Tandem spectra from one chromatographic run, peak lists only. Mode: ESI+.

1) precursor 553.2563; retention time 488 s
553.255 100;
551.629 7;
550.628 18;
420.182 2;
419.181 4;
123.040 1;
119.086 1;
80.948 2

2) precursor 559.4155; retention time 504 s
559.414 100;
502.340 6;
501.339 8;
373.092 6;
358.065 8;
357.068 31;
356.067 12;
355.066 11;
343.008 5;
301.062 9;
300.069 6;
285.013 8;
284.049 5;
283.045 7;
282.054 5;
281.042 5;
268.999 4;
225.061 11;
224.064 5;
223.061 18;
209.080 5;
209.030 6

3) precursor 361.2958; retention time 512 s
350.201 9;
321.163 4;
265.096 7;
253.095 29;
252.088 30;
251.080 100;
238.077 7;
236.069 3;
235.086 9;
223.087 6;
185.076 6;
184.073 30;
124.997 3;
95.088 3;
86.098 2

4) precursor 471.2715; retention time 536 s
471.269 23;
469.350 5;
454.369 4;
350.237 3;
349.232 5;
328.255 3;
327.253 27;
327.153 5;
306.176 7;
305.173 32;
206.138 4;
188.128 9;
177.100 3;
161.079 18;
160.075 100;
132.080 3;
127.113 9;
105.033 20

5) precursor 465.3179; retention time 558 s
465.321 100;
463.357 22;
463.235 23;
355.280 49;
321.203 21;
139.074 41;
83.086 22

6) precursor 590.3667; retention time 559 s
590.365 33;
588.551 6;
588.510 3;
587.545 13;
587.399 3;
576.572 3;
546.561 2;
545.363 3;
543.361 2;
511.281 5;
502.317 6;
474.282 3;
463.267 3;
451.337 6;
349.214 5;
348.213 10;
310.308 3;
292.299 5;
282.278 17;
265.274 7;
264.268 100;
254.244 3;
253.267 2;
252.268 13;
243.160 3;
236.237 26;
224.237 6;
221.115 3;
211.095 3;
142.938 44;
125.096 3;
121.100 5;
81.070 3

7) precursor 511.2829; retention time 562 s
509.314 100;
283.258 3;
256.256 2;
160.947 2;
144.936 4;
142.938 40

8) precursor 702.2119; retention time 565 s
445.117 6;
431.086 7;
430.089 9;
429.088 19;
373.097 6;
372.101 9;
371.101 22;
361.025 8;
360.029 11;
359.028 35;
358.068 6;
357.067 19;
356.070 34;
355.069 100;
343.015 6;
342.019 7;
341.018 22;
301.059 6;
300.062 12;
299.062 42;
297.082 7;
287.009 5;
286.010 9;
285.009 30;
282.052 6;
281.050 22;
266.999 15;
225.043 18;
224.063 10;
223.063 41;
207.031 6;
184.073 50;
167.055 7;
149.044 10;
147.066 5;
73.047 9

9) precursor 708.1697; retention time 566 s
708.168 43;
705.587 3;
523.474 5;
433.084 2;
432.086 3;
431.090 2;
373.098 3;
362.025 3;
361.024 3;
360.025 3;
359.066 3;
359.026 2;
358.066 6;
357.066 10;
356.068 9;
355.065 3;
343.020 3;
342.013 2;
301.056 2;
300.061 3;
299.063 4;
287.004 3;
286.010 2;
285.006 3;
283.050 3;
269.000 2;
225.058 4;
224.064 4;
223.063 6;
186.077 2;
185.078 7;
184.073 100;
164.007 2;
149.044 2;
125.000 3;
120.964 2

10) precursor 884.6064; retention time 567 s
884.606 100;
283.020 1;
264.268 1;
184.072 1

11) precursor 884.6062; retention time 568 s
884.605 100;
881.490 1;
627.532 1;
577.512 1;
557.534 1;
556.531 1;
539.523 1;
538.521 1;
326.062 1;
306.981 1;
305.978 1;
283.018 2;
184.072 1

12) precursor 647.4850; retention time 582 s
647.484 100;
645.542 2;
645.475 3;
645.418 2;
645.369 1;
644.587 1;
644.527 2;
644.415 5;
547.401 1;
533.383 2;
517.305 1;
507.366 1;
480.373 1;
479.370 2;
393.261 2;
392.246 1;
391.242 6;
338.241 1;
337.229 3;
336.227 1;
335.217 9;
314.276 1;
313.275 2;
299.258 2;
285.243 2;
282.277 1;
265.271 1;
264.268 3;
262.251 3;
221.117 1;
184.076 1;
163.145 1;
97.096 1

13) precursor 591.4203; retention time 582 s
591.420 61;
589.550 27;
589.486 10;
589.405 12;
589.336 3;
588.549 100;
587.542 7;
504.370 6;
503.366 14;
475.342 4;
449.314 3;
448.309 3;
447.312 4;
419.271 4;
389.236 3;
321.241 11;
310.312 5;
308.296 3;
299.221 4;
293.208 6;
271.189 7;
265.260 3;
264.269 19;
236.236 4;
181.082 5;
155.143 3;
138.054 4;
127.110 5;
118.089 3;
109.102 5

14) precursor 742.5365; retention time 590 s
740.563 78;
704.470 7;
703.467 27;
605.491 9;
603.526 9;
602.522 49;
601.518 100;
598.513 3;
463.223 6;
415.031 5;
359.029 6;
355.071 3;
341.015 4;
339.289 6;
337.277 3;
308.294 6;
306.280 5;
300.062 4;
299.060 14;
281.052 11;
279.267 5;
265.252 5;
263.235 3;
225.043 3;
185.078 5;
184.073 95;
164.008 17;
149.132 3;
149.045 6;
147.066 3;
125.000 3;
121.099 4;
120.966 9;
109.102 3;
97.102 3;
95.086 4

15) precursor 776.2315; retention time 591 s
503.106 3;
446.120 4;
445.119 8;
431.087 6;
430.087 10;
429.089 24;
415.037 4;
373.096 6;
372.102 11;
371.100 30;
361.026 7;
360.029 11;
359.028 34;
358.067 4;
357.067 22;
356.069 36;
355.070 100;
342.019 5;
341.017 17;
301.059 6;
300.061 12;
299.061 36;
297.082 9;
286.010 6;
285.009 22;
282.051 6;
281.051 21;
266.999 9;
225.044 9;
224.064 7;
223.063 27;
207.032 4;
184.073 31;
167.055 6;
149.045 9;
73.047 6

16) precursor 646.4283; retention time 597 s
646.427 100;
644.511 6;
644.456 10;
643.511 12;
643.457 13;
559.376 2;
558.377 4;
536.401 2;
533.343 2;
531.354 3;
530.346 6;
521.331 3;
520.333 16;
519.329 45;
508.361 3;
507.364 2;
506.308 3;
502.310 4;
432.282 2;
431.274 7;
409.296 2;
393.226 2;
364.266 2;
349.217 2;
348.212 15;
347.184 6;
321.204 6;
319.228 3;
299.221 17;
286.251 2;
285.242 9;
264.271 3;
262.253 2;
221.113 7;
155.144 3;
135.117 2

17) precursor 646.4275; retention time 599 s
646.427 100;
644.520 2;
644.456 7;
643.523 3;
643.452 13;
599.428 2;
559.383 5;
558.379 13;
537.398 1;
536.392 3;
530.336 1;
520.333 2;
519.329 3;
508.316 1;
507.313 2;
506.307 4;
491.293 2;
475.289 2;
474.287 6;
418.256 1;
393.224 1;
349.220 7;
348.215 22;
321.200 2;
317.208 3;
313.273 1;
300.225 2;
299.221 8;
285.241 6;
262.255 1;
221.114 1;
208.092 2;
202.119 1;
183.174 1;
155.142 5;
109.098 1

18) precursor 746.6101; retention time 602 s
744.589 6;
703.467 9;
609.524 9;
604.536 4;
603.543 8;
602.538 9;
585.562 8;
584.562 17;
567.553 13;
566.550 32;
548.542 4;
390.276 12;
387.289 10;
362.277 5;
361.273 45;
339.290 5;
318.301 5;
310.308 4;
308.295 4;
300.291 13;
292.301 6;
284.298 3;
282.279 12;
269.226 4;
265.253 4;
264.268 9;
203.177 5;
185.076 10;
184.073 100;
164.006 4;
147.118 4;
119.085 4;
109.101 4;
107.086 4;
95.085 5;
81.071 4

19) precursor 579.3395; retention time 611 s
577.494 13;
577.445 5;
577.396 6;
563.483 12;
562.490 29;
561.479 59;
544.481 10;
543.472 30;
532.472 18;
531.471 21;
522.383 24;
521.382 100;
411.339 13;
407.270 6;
405.295 6;
383.320 10;
341.314 14;
327.232 6;
324.288 12;
323.303 7;
313.281 6;
295.276 8;
282.279 21;
266.282 9;
266.143 8;
265.144 7;
264.271 5;
243.160 17;
123.114 7;
123.043 8;
82.945 6;
80.948 41

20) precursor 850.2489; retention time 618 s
848.696 6;
447.117 4;
446.118 5;
445.119 9;
431.084 7;
430.087 9;
429.088 23;
415.040 3;
373.093 7;
372.102 13;
371.099 33;
361.024 8;
360.031 9;
359.028 31;
358.060 3;
357.067 17;
356.070 33;
355.069 100;
343.010 5;
342.018 4;
341.017 12;
301.058 4;
300.061 10;
299.061 24;
297.081 7;
286.006 5;
285.009 15;
282.053 5;
281.051 16;
266.999 8;
239.095 4;
225.042 8;
224.064 3;
223.062 23;
184.072 5;
149.043 6

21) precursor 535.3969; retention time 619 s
535.395 75;
533.414 7;
533.364 4;
533.266 4;
518.487 3;
506.495 3;
447.349 4;
433.325 4;
425.360 10;
419.311 6;
411.345 4;
398.338 3;
397.330 6;
369.301 4;
341.267 5;
335.219 5;
299.304 5;
293.167 3;
285.205 8;
283.283 6;
282.279 52;
281.295 4;
271.190 4;
265.272 26;
264.268 100;
256.267 3;
252.267 31;
225.224 3;
137.132 3;
99.078 4;
95.084 4

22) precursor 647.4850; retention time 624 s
647.485 100;
645.593 8;
645.470 57;
644.547 2;
630.616 3;
559.437 4;
557.412 2;
533.415 2;
532.407 3;
531.404 7;
503.372 2;
477.358 3;
449.322 2;
448.309 3;
447.309 11;
409.328 2;
389.228 3;
383.314 3;
355.283 4;
349.233 3;
328.252 3;
327.253 11;
323.258 3;
321.238 15;
298.274 4;
295.225 2;
294.215 3;
293.210 12;
280.263 11;
265.177 3;
264.165 2;
263.236 3;
263.161 16;
183.178 2;
127.112 2;
99.080 2

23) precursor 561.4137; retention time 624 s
561.411 100;
559.517 61;
559.430 11;
559.375 8;
559.347 7;
503.334 7;
474.363 6;
451.377 24;
409.329 6;
310.307 13;
282.278 7;
279.157 5;
267.269 10;
257.173 15;
255.116 6;
227.196 13;
115.965 7

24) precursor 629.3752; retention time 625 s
629.374 100;
627.530 8;
627.495 8;
627.430 4;
627.314 3;
585.531 8;
571.515 5;
561.410 7;
522.459 4;
521.456 4;
410.332 3;
409.332 6;
355.070 5;
327.253 8;
323.142 4;
319.218 11;
299.063 4;
295.152 3;
285.008 4;
83.086 3

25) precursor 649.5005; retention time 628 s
649.497 28;
647.484 100;
647.380 1;
561.444 2;
560.431 5;
559.431 15;
537.454 2;
534.416 1;
447.307 2;
420.279 2;
419.275 10;
405.304 1;
381.296 4;
377.276 2;
355.281 4;
353.269 2;
327.256 2;
321.238 6;
311.258 1;
295.223 3;
293.208 16;
282.272 2;
265.174 2;
262.256 2;
183.173 2;
151.146 2;
109.097 3;
95.086 3

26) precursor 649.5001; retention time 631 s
649.499 59;
647.483 100;
647.394 2;
631.620 2;
630.619 2;
610.421 4;
609.426 18;
608.419 41;
587.465 3;
561.444 4;
560.440 4;
559.429 10;
531.400 2;
474.317 3;
447.303 4;
419.274 5;
405.296 1;
393.262 3;
392.250 1;
391.244 4;
383.315 4;
377.262 2;
355.285 3;
327.255 3;
322.240 1;
321.240 11;
295.226 2;
294.213 3;
293.209 8;
284.293 2;
267.191 2;
266.179 2;
265.177 11;
149.131 2;
109.102 2;
99.080 1

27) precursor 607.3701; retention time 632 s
605.492 11;
605.425 9;
605.337 6;
604.500 21;
592.592 4;
591.596 4;
590.589 6;
551.420 7;
550.421 27;
549.412 86;
481.429 5;
433.325 4;
411.348 8;
324.293 5;
321.203 6;
310.311 12;
293.171 4;
283.263 6;
282.278 6;
278.284 17;
271.193 7;
268.263 12;
265.270 7;
264.268 37;
256.239 4;
254.249 8;
252.271 7;
251.256 11;
250.252 100;
238.256 11;
237.240 15;
237.112 4;
236.237 57;
224.240 9;
82.945 6;
80.947 37

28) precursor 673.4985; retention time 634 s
673.499 100;
671.618 4;
671.483 4;
670.609 4;
587.469 3;
586.440 3;
585.450 9;
563.462 2;
557.411 2;
550.419 5;
549.414 8;
534.494 2;
533.491 4;
445.293 8;
437.358 3;
391.251 2;
364.261 8;
355.282 12;
325.274 6;
321.238 4;
320.225 5;
319.223 15;
312.264 11;
311.258 55;
285.236 2;
279.267 3;
267.285 2;
266.285 3;
265.177 5;
237.222 3;
219.211 3;
135.116 5;
123.117 3;
121.102 4;
111.078 3;
95.087 3

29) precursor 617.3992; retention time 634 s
615.559 6;
615.499 4;
614.560 4;
614.512 4;
578.531 4;
551.415 4;
550.417 48;
549.411 100;
540.007 16;
477.988 7;
475.990 6;
461.358 15;
455.984 4;
440.378 5;
439.374 17;
415.975 4;
413.977 6;
411.341 3;
393.262 3;
383.317 5;
377.264 5;
355.280 6;
299.227 4;
293.174 4;
271.192 4;
264.266 5;
183.098 4;
155.143 4

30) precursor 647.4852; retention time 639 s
647.484 100;
645.541 22;
645.469 9;
644.554 7;
644.493 7;
577.432 8;
576.432 29;
575.424 6;
559.437 7;
494.428 5;
466.402 7;
355.279 7;
293.212 7;
237.146 7;
209.115 6;
138.135 5;
123.041 6

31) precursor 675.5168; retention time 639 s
675.515 75;
673.500 100;
672.551 2;
621.466 2;
613.480 2;
588.469 3;
587.468 3;
586.447 4;
585.444 11;
445.288 3;
420.281 3;
419.275 4;
417.262 9;
383.310 2;
364.262 6;
355.288 6;
325.275 2;
321.239 4;
320.229 3;
319.223 17;
313.272 3;
312.263 7;
311.258 26;
293.207 4;
291.192 9;
280.263 2;
279.268 3;
266.281 2;
237.223 3;
149.133 2;
135.117 4;
121.100 5;
97.063 3;
95.088 2;
83.084 2;
81.069 4

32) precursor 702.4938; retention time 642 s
702.491 100;
700.520 45;
699.517 76;
655.484 3;
615.444 3;
614.440 6;
613.479 5;
612.464 3;
611.460 5;
586.407 3;
576.394 16;
575.391 32;
561.505 2;
560.501 7;
535.428 2;
488.340 3;
487.340 6;
474.281 7;
449.291 3;
419.276 4;
417.262 8;
409.335 4;
355.284 12;
355.070 3;
349.219 3;
348.212 10;
347.183 6;
319.227 3;
317.210 4;
311.255 2;
294.214 2;
293.209 10;
292.197 5;
291.192 12;
221.114 5;
184.075 2

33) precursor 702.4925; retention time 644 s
702.491 100;
700.617 1;
700.519 18;
699.516 37;
655.492 1;
615.443 5;
614.440 10;
613.471 2;
611.466 3;
592.448 2;
587.466 3;
576.398 3;
575.392 5;
563.433 2;
563.371 2;
562.371 4;
561.448 2;
560.498 3;
547.351 1;
475.283 2;
474.281 5;
445.301 1;
443.276 3;
419.278 2;
377.263 3;
355.284 4;
355.066 2;
349.216 4;
348.215 15;
319.221 3;
318.212 3;
317.210 5;
311.259 2;
291.196 5;
208.096 2;
184.074 2

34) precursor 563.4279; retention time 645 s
563.429 100;
561.508 21;
561.448 15;
561.399 8;
561.351 5;
560.506 49;
548.578 3;
546.519 6;
447.351 3;
439.378 7;
426.364 3;
425.364 11;
397.328 8;
369.305 6;
335.215 5;
313.240 4;
310.308 6;
307.184 5;
299.310 4;
285.203 5;
283.282 4;
282.278 11;
281.263 3;
280.264 11;
271.188 4;
268.297 8;
267.270 5;
265.270 4;
264.268 39;
263.257 18;
262.253 82;
252.269 7;
250.255 6;
237.111 11;
209.121 5;
127.110 4

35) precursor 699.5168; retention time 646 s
699.517 100;
697.497 9;
696.492 8;
654.454 4;
653.451 7;
640.493 4;
639.489 8;
614.436 11;
613.477 5;
612.466 4;
611.464 10;
592.457 5;
587.460 3;
575.395 6;
564.430 3;
563.421 4;
562.369 4;
474.280 8;
452.296 3;
445.284 4;
443.275 8;
419.271 3;
413.202 3;
409.334 4;
405.293 4;
383.316 7;
381.258 7;
356.287 4;
355.284 9;
349.219 4;
348.214 19;
319.226 6;
318.212 3;
317.208 17;
291.191 3;
164.007 3

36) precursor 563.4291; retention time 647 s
563.427 100;
561.513 5;
561.394 6;
561.338 3;
560.516 7;
546.519 3;
528.511 3;
476.380 4;
475.376 9;
454.402 7;
453.393 20;
391.280 4;
370.303 3;
369.299 7;
321.202 8;
313.241 5;
309.324 3;
307.186 5;
300.224 3;
299.221 14;
285.205 8;
284.293 3;
282.279 6;
280.266 14;
268.302 4;
267.267 8;
264.268 6;
263.255 14;
262.253 100;
250.254 4;
237.110 3;
209.115 5;
141.127 3;
137.131 3;
123.118 3;
81.070 4

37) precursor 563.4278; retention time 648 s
563.429 100;
561.520 5;
561.459 5;
561.401 12;
560.511 17;
467.407 6;
454.401 12;
453.395 16;
419.319 4;
370.293 5;
369.302 11;
341.269 4;
327.332 5;
322.207 5;
321.200 4;
310.306 4;
299.308 7;
299.219 18;
293.170 4;
285.211 9;
282.279 9;
280.268 9;
279.158 4;
271.187 8;
268.302 5;
265.272 4;
264.268 13;
262.252 41;
250.250 8;
237.114 5;
234.220 4;
209.117 6;
155.144 5;
141.127 4;
97.103 5;
71.051 4

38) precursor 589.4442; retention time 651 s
589.441 100;
587.546 71;
587.482 12;
395.317 5;
285.204 15;
123.041 7

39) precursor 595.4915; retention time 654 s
595.492 100;
593.599 2;
593.561 3;
593.481 5;
593.325 3;
592.582 3;
577.519 3;
557.446 6;
556.436 15;
555.438 15;
533.458 4;
467.285 3;
340.292 3;
339.289 7;
314.279 4;
313.276 10;
312.327 5;
310.307 3;
301.210 8;
300.199 3;
299.195 9;
283.266 3;
235.129 3;
185.011 4;
123.038 3;
97.066 3;
95.088 3

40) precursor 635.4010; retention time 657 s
635.410 5;
633.570 4;
633.503 6;
633.454 11;
633.325 3;
633.140 6;
632.563 12;
578.446 36;
577.443 100;
462.363 4;
441.390 4;
439.381 7;
405.296 6;
383.315 6;
349.228 3;
328.266 4;
327.256 5;
311.291 12;
310.308 4;
283.264 13;
123.040 3;
82.942 8;
80.948 20

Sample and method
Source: Homo sapiens
Instrument: maXis
Study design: Saliva from ten healthy volunteers was collected at nine time points over a day, with some time points taken before and after tooth brushing. The study profiles saliva metabolite variation over time and with brushing.
Preparation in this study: Saliva extracted with standard methanol extraction; C18 reversed-phase UHPLC, Bruker maXis Impact, positive mode LC-MS/MS, 12 min gradient.
Extract: methanol
Material: saliva
Time: time point 3
Data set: SEED - Saliva Metabolomics
